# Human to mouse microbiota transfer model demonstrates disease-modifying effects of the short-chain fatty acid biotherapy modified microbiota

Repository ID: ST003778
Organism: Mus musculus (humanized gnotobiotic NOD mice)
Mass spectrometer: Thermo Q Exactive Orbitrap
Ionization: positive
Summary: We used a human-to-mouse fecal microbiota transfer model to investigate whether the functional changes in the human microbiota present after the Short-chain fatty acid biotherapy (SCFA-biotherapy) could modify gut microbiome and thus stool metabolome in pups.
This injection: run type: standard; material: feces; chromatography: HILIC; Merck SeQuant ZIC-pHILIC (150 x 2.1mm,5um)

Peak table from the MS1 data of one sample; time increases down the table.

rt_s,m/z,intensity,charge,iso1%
406,152.071,4.8e5,-,-
406,161.027,3.1e5,-,-
406,291.007,2.8e5,-,-
406,122.044,2.7e5,-,-
406,172.097,1.7e5,-,-
406,184.134,1.6e5,-,-
406,384.221,1.5e5,-,-
406,167.082,1.4e5,-,-
407,227.103,4.2e5,-,-
407,216.064,3.9e5,-,-
407,159.113,3.4e5,-,-
407,287.098,3.3e5,-,-
407,220.108,2.3e5,-,-
407,230.139,2.1e5,-,-
407,372.250,2.0e5,-,-
407,388.175,1.9e5,-,-
407,342.266,1.7e5,-,-
407,139.054,1.6e5,-,-
407,340.315,1.6e5,-,-
407,186.077,1.5e5,-,-
408,157.084,4.7e5,-,-
408,157.098,2.2e5,-,-
408,429.218,1.7e5,-,-
408,237.124,1.7e5,-,-
408,174.972,1.3e5,-,-
409,218.104,6.3e5,-,-
409,135.102,6.0e5,-,-
409,198.186,1.8e5,-,-
409,85.029,1.2e5,-,-
409,232.170,1.1e5,-,-
409,106.972,1.0e5,-,-
410,132.081,4.6e5,-,-
410,348.774,2.1e5,-,-
410,117.091,2.0e5,-,-
410,150.092,1.8e5,-,-
410,392.288,1.5e5,-,-
410,166.089,1.4e5,-,-
410,375.239,1.2e5,-,-
410,224.186,1.4e5,-,-
410,208.144,1.2e5,-,-
410,243.186,1.1e5,-,-
411,203.118,4.4e5,-,-
411,287.003,4.3e5,-,-
411,222.113,1.7e5,-,-
412,319.164,3.5e5,-,-
412,340.303,2.8e5,-,-
412,134.979,2.7e5,-,-
412,348.257,9.8e4,-,-
413,227.199,1.3e5,-,-
413,319.896,9.7e4,-,-
413,244.191,9.7e4,-,-
414,176.006,2.5e5,-,-
414,169.048,2.3e5,-,-
414,245.129,1.9e5,-,-
414,286.047,1.7e5,-,-
414,169.087,1.3e5,-,-
414,236.074,1.1e5,-,-
415,287.108,4.6e5,-,-
415,213.011,1.7e5,-,-
415,212.129,1.4e5,-,-
415,102.128,1.4e5,-,-
415,402.883,1.1e5,-,-
415,209.069,1.1e5,-,-
415,147.960,9.7e4,-,-
416,349.767,1.8e5,-,-
416,364.176,1.4e5,-,-
416,86.060,1.0e5,-,-
417,193.108,4.8e5,-,-
417,210.099,4.6e5,-,-
417,275.140,4.4e5,-,-
417,113.071,4.1e5,-,-
417,124.087,4.0e5,-,-
417,117.066,3.9e5,-,-
417,145.098,3.8e5,-,-
417,127.087,2.7e5,-,-
417,114.066,2.3e5,-,-
417,202.109,2.3e5,-,-
417,125.071,2.2e5,-,-
417,209.103,1.7e5,-,-
417,283.129,1.5e5,-,-
417,115.087,1.4e5,-,-
417,141.055,1.4e5,-,-
417,141.066,1.1e5,-,-
418,290.063,2.8e5,-,-
418,190.063,1.7e5,-,-
418,164.101,1.3e5,-,-
418,199.097,1.1e5,-,-
418,129.052,1.1e5,-,-
419,191.030,3.5e5,-,-
419,89.060,3.5e5,-,-
420,190.109,3.7e5,-,-
420,340.204,1.5e5,-,-
420,146.082,1.3e5,-,-
420,618.334,1.2e5,-,-
421,131.118,7.0e5,-,-
421,178.073,2.1e5,-,-
421,296.994,1.9e5,-,-
421,309.145,1.5e5,-,-
421,332.331,1.2e5,-,-
422,171.102,4.4e5,-,-
422,244.191,1.2e5,-,-
422,210.149,1.0e5,-,-
422,97.040,9.1e4,-,-
422,190.106,4.9e5,-,-
422,190.058,3.7e5,-,-
422,287.099,3.2e5,-,-
422,190.101,3.1e5,-,-
422,117.057,2.5e5,-,-
422,318.280,1.9e5,-,-
422,402.015,1.8e5,-,-
422,174.149,1.7e5,-,-
422,287.184,1.2e5,-,-
422,302.288,1.1e5,-,-
422,507.979,1.0e5,-,-
423,340.015,2.7e5,-,-
423,142.123,1.6e5,-,-
423,210.111,1.2e5,-,-
423,238.181,1.0e5,-,-
424,274.043,7.0e5,-,-
424,191.083,3.3e5,-,-
424,234.051,1.2e5,-,-
424,357.283,9.2e4,-,-
425,228.043,6.9e5,1,11
425,144.139,2.2e5,-,-
425,171.121,1.5e5,-,-
425,182.082,1.4e5,-,-
425,423.997,1.2e5,-,-
425,200.036,1.1e5,-,-
425,445.980,1.1e5,-,-
425,132.072,1.0e5,-,-
425,179.057,1.0e5,-,-
426,126.055,1.9e5,-,-
426,144.081,1.6e5,-,-
426,340.327,1.6e5,-,-
426,222.018,1.6e5,-,-
426,224.186,1.3e5,-,-
426,215.078,9.9e4,-,-
426,275.186,9.6e4,-,-
426,202.108,9.2e4,-,-
427,153.091,2.3e5,-,-
427,207.113,2.0e5,-,-
427,212.069,1.5e5,-,-
427,618.335,1.1e5,-,-
427,308.886,1.0e5,-,-
427,241.108,9.1e4,-,-
428,190.073,3.7e5,-,-
428,101.060,2.2e5,-,-
428,143.082,2.0e5,-,-
428,116.107,1.9e5,-,-
428,259.118,1.7e5,-,-
428,104.053,1.0e5,-,-
428,213.111,9.4e4,-,-
428,219.175,9.4e4,-,-
429,130.050,5.4e5,-,-
429,119.070,2.9e5,-,-
429,160.043,2.0e5,-,-
429,453.278,1.7e5,-,-
429,307.213,9.7e4,-,-
429,233.915,9.5e4,-,-
430,254.139,3.2e5,-,-
430,340.226,2.8e5,-,-
430,133.032,2.5e5,-,-
430,190.064,1.5e5,-,-
430,288.076,1.1e5,-,-
430,114.055,9.2e4,-,-
431,401.248,1.6e5,-,-
431,270.155,1.2e5,-,-
431,188.092,1.0e5,-,-
431,168.113,9.3e4,-,-
431,187.108,9.0e4,-,-
432,195.102,1.6e5,-,-
432,113.060,9.9e4,-,-
432,127.050,9.6e4,-,-
432,338.341,9.2e4,-,-
433,250.189,9.3e4,-,-
434,170.118,7.5e5,-,-
434,299.111,1.2e5,-,-
434,209.102,1.0e5,-,-
434,253.192,9.3e4,-,-
435,130.060,9.5e4,-,-
435,304.249,1.0e5,-,-
435,240.132,9.7e4,-,-
436,158.118,1.9e5,-,-
436,261.160,1.2e5,-,-
436,164.057,9.1e4,-,-
437,316.321,3.0e5,-,-
437,138.055,2.6e5,-,-
437,227.199,1.3e5,-,-
437,302.566,9.1e4,-,-
438,340.303,2.8e5,-,-
438,192.157,2.0e5,-,-
438,212.117,1.7e5,-,-
438,322.112,1.6e5,-,-
438,149.081,1.1e5,-,-
438,244.191,1.1e5,-,-
438,157.098,9.4e4,-,-
439,198.113,1.6e5,-,-
440,340.191,2.2e5,-,-
440,192.110,1.7e5,-,-
440,192.173,1.3e5,-,-
